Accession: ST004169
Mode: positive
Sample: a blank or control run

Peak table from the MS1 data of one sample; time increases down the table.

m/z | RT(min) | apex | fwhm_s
165.062 | 12.54 | 1.2e4 | 67
365.206 | 12.54 | 1.0e4 | 71
114.055 | 12.54 | 1.0e4 | 39
199.096 | 12.54 | 7.9e3 | 12
154.049 | 12.58 | 1.1e4 | 32
164.981 | 12.58 | 1.1e4 | 35
290.974 | 12.58 | 1.1e4 | 38
101.116 | 12.58 | 9.8e3 | 45
385.089 | 12.58 | 9.7e3 | 12
224.128 | 12.58 | 9.4e3 | 18
118.082 | 12.61 | 2.6e4 | 32
126.074 | 12.61 | 9.2e3 | 33
212.033 | 12.61 | 8.4e3 | 16
122.081 | 12.65 | 1.0e5 | 8
197.128 | 12.65 | 1.0e4 | 24
163.087 | 12.68 | 1.2e4 | 51
123.055 | 12.71 | 1.2e5 | 65
238.180 | 12.71 | 1.3e4 | 77
105.074 | 12.75 | 1.4e4 | 166
140.071 | 12.75 | 1.4e4 | 160
121.101 | 12.75 | 1.3e4 | 162
211.133 | 12.75 | 8.7e3 | 22
127.062 | 12.78 | 1.2e5 | 10
212.105 | 12.78 | 2.0e4 | 29
119.118 | 12.78 | 1.4e4 | 117
419.315 | 12.78 | 1.3e4 | 43
225.052 | 12.78 | 1.2e4 | 38
70.066 | 12.78 | 1.0e4 | 75
139.095 | 12.78 | 1.0e4 | 49
173.092 | 12.78 | 9.7e3 | 14
113.060 | 12.78 | 7.9e3 | 16
122.081 | 12.82 | 1.3e5 | 8
112.062 | 12.82 | 1.6e4 | 140
83.057 | 12.82 | 1.4e4 | 89
206.102 | 12.82 | 1.2e4 | 138
143.011 | 12.82 | 1.0e4 | 16
286.237 | 12.82 | 7.8e3 | 26
123.055 | 12.85 | 1.1e5 | 8
144.081 | 12.85 | 1.4e4 | 134
185.013 | 12.85 | 1.4e4 | 132
103.131 | 12.85 | 1.2e4 | 53
100.051 | 12.85 | 9.7e3 | 22
107.061 | 12.85 | 8.6e3 | 26
246.133 | 12.85 | 8.4e3 | 32
118.091 | 12.88 | 2.7e4 | 89
212.105 | 12.88 | 2.0e4 | 44
199.108 | 12.88 | 1.3e4 | 44
98.060 | 12.88 | 1.2e4 | 71
269.211 | 12.88 | 1.2e4 | 32
160.133 | 12.88 | 1.0e4 | 43
201.123 | 12.88 | 9.4e3 | 48
168.077 | 12.88 | 9.3e3 | 22
214.107 | 12.88 | 7.3e3 | 16
177.055 | 12.91 | 8.3e3 | 22
205.017 | 12.91 | 8.3e3 | 14
251.185 | 12.95 | 2.3e4 | 405
179.064 | 12.95 | 1.3e4 | 26
149.128 | 12.95 | 1.2e4 | 43
230.916 | 12.95 | 1.1e4 | 34
365.206 | 12.95 | 1.0e4 | 49
285.180 | 12.98 | 1.6e4 | 59
127.061 | 13.01 | 1.2e5 | 20
128.143 | 13.01 | 1.4e4 | 73
172.976 | 13.01 | 1.3e4 | 132
103.051 | 13.01 | 9.1e3 | 18
82.014 | 13.01 | 7.2e3 | 14
240.144 | 13.04 | 1.0e4 | 16
611.184 | 13.04 | 8.6e3 | 37
181.040 | 13.04 | 8.5e3 | 20
140.986 | 13.04 | 8.2e3 | 16
138.055 | 13.08 | 1.5e4 | 201
198.001 | 13.08 | 1.3e4 | 16
208.133 | 13.08 | 1.1e4 | 23
241.191 | 13.08 | 1.1e4 | 22
261.159 | 13.08 | 9.4e3 | 25
206.139 | 13.08 | 8.5e3 | 45
138.030 | 13.11 | 2.9e4 | 57
139.075 | 13.11 | 2.0e4 | 184
114.055 | 13.11 | 1.3e4 | 25
152.100 | 13.11 | 1.2e4 | 221
199.133 | 13.11 | 9.8e3 | 22
122.099 | 13.11 | 9.7e3 | 40
100.112 | 13.15 | 1.0e5 | 35
124.041 | 13.15 | 2.6e4 | 32
171.102 | 13.15 | 1.4e4 | 47
385.090 | 13.15 | 9.5e3 | 32
118.083 | 13.18 | 2.6e4 | 17
119.085 | 13.18 | 1.6e4 | 29
83.058 | 13.18 | 1.1e4 | 17
197.008 | 13.18 | 1.0e4 | 65
88.040 | 13.18 | 9.7e3 | 10
149.117 | 13.18 | 9.1e3 | 14
401.247 | 13.18 | 8.4e3 | 20
229.118 | 13.22 | 1.0e4 | 36
169.126 | 13.25 | 8.9e3 | 22
174.121 | 13.25 | 8.4e3 | 10
190.144 | 13.28 | 1.1e4 | 35
163.086 | 13.28 | 8.1e3 | 17
118.091 | 13.32 | 2.3e4 | 20
212.106 | 13.32 | 1.9e4 | 25
